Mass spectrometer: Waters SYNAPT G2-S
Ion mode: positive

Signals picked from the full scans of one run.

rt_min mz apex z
10.30 252.134 3.0e3 1
10.38 262.139 3.5e3 -
10.43 319.161 7.2e3 1
10.43 312.979 7.1e3 -
10.49 787.173 3.0e3 1
10.53 813.333 3.4e3 1
10.62 684.254 5.3e4 1
10.62 505.175 3.5e4 1
10.62 325.112 2.5e4 1
10.62 487.164 1.5e4 1
10.62 689.209 1.5e4 1
10.62 705.182 1.5e4 1
10.62 163.060 7.1e3 1
10.62 343.123 3.9e3 1
10.70 302.243 4.5e3 -
10.75 243.170 8.6e3 -
10.78 151.625 3.8e4 2
10.80 246.181 6.3e3 -
10.92 357.249 1.1e4 1
10.95 175.144 1.6e4 1
10.95 130.086 6.2e3 -
11.05 712.378 3.4e3 2
11.05 369.249 2.9e3 -
11.37 471.216 7.7e3 1
11.46 206.151 4.8e3 2
11.46 226.107 3.7e3 -
11.47 297.144 8.2e4 1
11.49 360.361 2.3e4 -
11.79 627.198 5.5e3 1
11.81 846.305 6.8e3 1
12.16 332.330 5.8e4 1
12.16 315.083 2.8e3 1
12.23 487.211 3.0e3 1
12.28 304.299 7.3e3 1
12.30 299.109 3.3e3 1
13.05 188.175 4.0e3 1
13.05 171.149 3.0e3 -
13.82 297.143 2.8e4 1
14.01 758.218 2.3e4 1
14.07 832.237 2.8e4 1
14.19 514.532 1.1e4 1
14.71 551.630 3.8e3 -
14.81 550.627 9.2e3 -
16.40 687.199 3.3e3 1
16.96 610.182 1.0e4 -
17.23 611.183 5.8e3 -
17.25 612.181 4.4e3 -
18.48 779.148 2.9e3 1
18.96 158.012 3.0e3 -
19.06 256.964 2.1e4 1
19.06 140.002 4.4e3 -
19.06 240.986 2.9e3 -
20.96 833.241 3.0e3 -
24.32 833.240 3.2e3 -
